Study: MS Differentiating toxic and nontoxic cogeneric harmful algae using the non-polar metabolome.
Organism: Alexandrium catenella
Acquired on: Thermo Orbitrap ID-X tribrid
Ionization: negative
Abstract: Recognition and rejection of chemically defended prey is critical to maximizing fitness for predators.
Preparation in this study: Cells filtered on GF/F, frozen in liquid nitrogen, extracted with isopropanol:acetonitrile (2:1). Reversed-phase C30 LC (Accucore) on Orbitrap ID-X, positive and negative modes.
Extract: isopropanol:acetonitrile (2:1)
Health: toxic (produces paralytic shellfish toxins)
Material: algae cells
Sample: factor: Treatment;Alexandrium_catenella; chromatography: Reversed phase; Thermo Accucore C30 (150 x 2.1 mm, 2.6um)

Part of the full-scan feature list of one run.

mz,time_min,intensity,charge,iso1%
732.482,3.78,1.4e5,1,40
429.017,3.78,7.9e4,-,-
1759.194,3.79,4.0e5,1,119
1451.093,3.79,3.3e5,1,117
1097.649,3.79,3.1e5,1,65
639.495,3.79,1.1e5,-,-
1619.123,3.79,9.0e4,1,107
958.574,3.79,8.4e4,-,-
667.469,3.81,1.2e5,-,-
1635.167,3.81,8.1e4,-,-
837.568,3.82,1.9e5,1,30
914.589,3.82,1.4e5,-,-
849.609,3.82,1.2e5,-,-
836.574,3.82,1.1e5,-,-
719.495,3.83,5.0e5,-,-
1607.172,3.83,1.1e5,-,-
999.498,3.83,9.6e4,-,-
1712.180,3.84,1.3e5,1,94
851.623,3.85,1.4e5,-,-
538.449,3.85,1.3e5,-,-
1519.087,3.85,1.2e5,-,-
837.652,3.85,1.2e5,-,-
1666.962,3.85,8.3e4,-,-
835.570,3.86,3.9e5,1,63
846.529,3.86,3.4e5,1,58
784.574,3.86,2.5e5,1,58
1544.162,3.86,1.3e5,1,116
1608.177,3.86,1.2e5,-,-
785.557,3.86,1.1e5,-,-
716.487,3.86,1.0e5,-,-
593.432,3.86,1.0e5,-,-
674.477,3.86,9.5e4,-,-
784.555,3.88,2.0e5,1,47
1520.090,3.88,1.4e5,1,56
784.564,3.89,1.8e5,-,-
1545.097,3.89,1.7e5,1,103
1670.209,3.89,1.1e5,1,99
816.564,3.89,2.4e5,-,-
746.543,3.89,1.5e5,1,42
1772.225,3.89,8.9e4,1,112
927.622,3.89,8.3e4,-,-
631.334,3.90,2.5e5,1,29
731.505,3.90,9.2e4,-,-
926.621,3.90,8.6e4,-,-
639.495,3.91,4.5e5,1,32
983.503,3.91,2.4e5,1,72
1543.085,3.91,2.0e5,1,101
795.519,3.91,1.6e5,1,73
808.559,3.91,1.4e5,1,68
670.453,3.91,1.3e5,-,-
637.516,3.91,7.9e4,-,-
749.480,3.91,7.9e4,1,52
765.488,3.92,4.7e5,1,44
980.569,3.92,8.9e4,-,-
862.627,3.92,8.7e4,-,-
664.440,3.93,1.6e5,1,43
770.579,3.93,1.5e5,1,69
736.493,3.93,1.3e5,1,46
861.517,3.93,8.8e4,-,-
795.527,3.94,4.2e5,1,43
746.497,3.94,3.0e5,-,-
1615.129,3.94,1.8e5,1,109
817.514,3.94,1.5e5,-,-
1074.593,3.94,1.1e5,1,69
822.540,3.94,1.1e5,-,-
1043.561,3.95,4.1e5,1,71
669.450,3.95,2.9e5,-,-
788.545,3.95,2.8e5,1,35
793.514,3.95,2.6e5,-,-
644.489,3.95,2.0e5,1,39
1560.027,3.95,1.7e5,1,90
714.491,3.95,1.1e5,-,-
469.402,3.95,1.1e5,-,-
798.537,3.95,9.6e4,-,-
586.424,3.95,9.0e4,-,-
1632.071,3.96,4.7e5,1,89
687.472,3.96,4.6e5,1,48
1123.664,3.96,4.1e5,1,73
929.525,3.96,2.1e5,1,48
851.508,3.96,2.1e5,1,54
1780.145,3.96,2.0e5,1,93
915.457,3.96,1.8e5,1,57
756.563,3.96,1.6e5,1,37
1655.058,3.96,9.9e4,-,-
335.013,3.96,9.3e4,-,-
662.476,3.96,8.3e4,-,-
629.023,3.96,8.2e4,-,-
1077.599,3.97,2.3e5,1,72
999.582,3.97,1.4e5,1,44
951.506,3.97,1.1e5,-,-
597.452,3.97,1.0e5,-,-
1239.972,3.98,2.6e5,1,90
996.657,3.98,2.3e5,1,78
1107.318,3.98,1.0e5,-,-
334.995,3.98,8.0e4,-,-
933.575,3.99,1.6e5,1,60
786.529,3.99,1.3e5,1,53
1593.080,3.99,1.2e5,-,-
1567.092,3.99,1.2e5,1,67
173.436,3.99,1.2e5,-,-
864.545,3.99,1.1e5,1,69
769.547,3.99,1.0e5,-,-
545.026,3.99,9.2e4,-,-
581.420,3.99,8.6e4,-,-
750.552,3.99,8.5e4,-,-
712.492,4.00,3.5e5,1,46
159.975,4.00,2.4e5,-,-
883.848,4.01,5.0e5,1,55
889.530,4.01,3.1e5,1,47
981.487,4.01,2.7e5,1,60
811.514,4.01,2.4e5,1,46
784.573,4.01,1.6e5,-,-
156.981,4.01,1.3e5,-,-
935.520,4.01,1.1e5,1,45
691.490,4.01,8.7e4,-,-
486.428,4.01,3.5e5,1,33
1409.958,4.01,2.1e5,1,108
911.482,4.01,1.7e5,1,75
1035.626,4.01,1.6e5,1,74
649.449,4.01,1.5e5,1,49
686.476,4.01,8.5e4,-,-
917.544,4.02,2.5e5,1,78
964.607,4.02,1.2e5,-,-
909.535,4.02,1.1e5,1,84
715.039,4.02,8.8e4,-,-
949.570,4.03,1.7e5,1,67
194.989,4.03,1.1e5,-,-
719.466,4.03,1.0e5,-,-
866.562,4.03,8.7e4,-,-
792.286,4.03,8.6e4,-,-
1025.254,4.04,5.0e5,1,95
889.578,4.04,3.0e5,1,45
914.598,4.04,9.4e4,1,60
551.034,4.04,8.8e4,-,-
401.005,4.04,8.0e4,-,-
875.562,4.05,1.8e5,-,-
896.626,4.05,9.8e4,-,-
385.010,4.05,9.6e4,-,-
561.419,4.06,1.2e5,-,-
931.582,4.06,1.1e5,1,59
1174.766,4.06,8.9e4,-,-
1221.783,4.07,2.4e5,1,82
549.527,4.07,2.1e5,1,39
988.710,4.07,1.1e5,1,63
1616.110,4.07,8.3e4,1,103
910.560,4.07,8.2e4,-,-
1175.776,4.08,1.1e5,1,58
1603.097,4.08,1.0e5,-,-
495.029,4.08,8.7e4,-,-
904.574,4.09,2.2e5,-,-
796.594,4.09,1.9e5,1,44
882.559,4.09,1.8e5,1,69
1593.111,4.09,1.3e5,1,89
602.479,4.09,1.0e5,-,-
1381.006,4.10,2.6e5,1,98
797.516,4.10,2.3e5,1,22
701.480,4.10,1.3e5,-,-
1588.036,4.11,4.1e5,1,92
955.508,4.11,3.4e5,1,70
495.454,4.11,2.3e5,-,-
667.526,4.11,1.4e5,-,-
1041.545,4.11,1.4e5,1,80
963.603,4.11,1.3e5,-,-
651.532,4.11,1.2e5,-,-
1610.018,4.11,1.1e5,1,96
633.035,4.11,9.0e4,-,-
195.811,4.12,4.9e5,-,-
759.518,4.12,3.8e5,1,46
689.488,4.12,3.3e5,1,39
731.489,4.12,3.2e5,1,58
170.833,4.12,3.1e5,-,-
1009.591,4.12,2.9e5,1,71
199.805,4.12,2.8e5,-,-
172.830,4.12,2.1e5,-,-
929.489,4.12,1.6e5,1,51
231.932,4.12,1.4e5,-,-
933.575,4.12,1.3e5,-,-
1449.037,4.12,9.7e4,-,-
153.868,4.12,9.1e4,-,-
915.513,4.12,9.0e4,1,86
1048.504,4.12,8.8e4,-,-
351.008,4.12,7.9e4,-,-
971.503,4.13,3.5e5,1,62
1151.955,4.13,2.5e5,1,75
774.500,4.13,2.0e5,-,-
168.836,4.13,1.8e5,-,-
995.631,4.13,1.5e5,1,72
991.580,4.13,1.4e5,-,-
649.480,4.13,1.3e5,1,57
200.859,4.13,1.3e5,-,-
880.550,4.13,8.6e4,-,-
413.025,4.13,8.4e4,-,-
513.020,4.13,8.3e4,-,-
845.466,4.13,1.3e5,-,-
600.440,4.13,1.1e5,-,-
664.388,4.13,9.3e4,-,-
463.023,4.13,7.9e4,-,-
1571.054,4.14,3.1e5,1,93
746.467,4.14,3.1e5,1,51
700.477,4.14,2.5e5,-,-
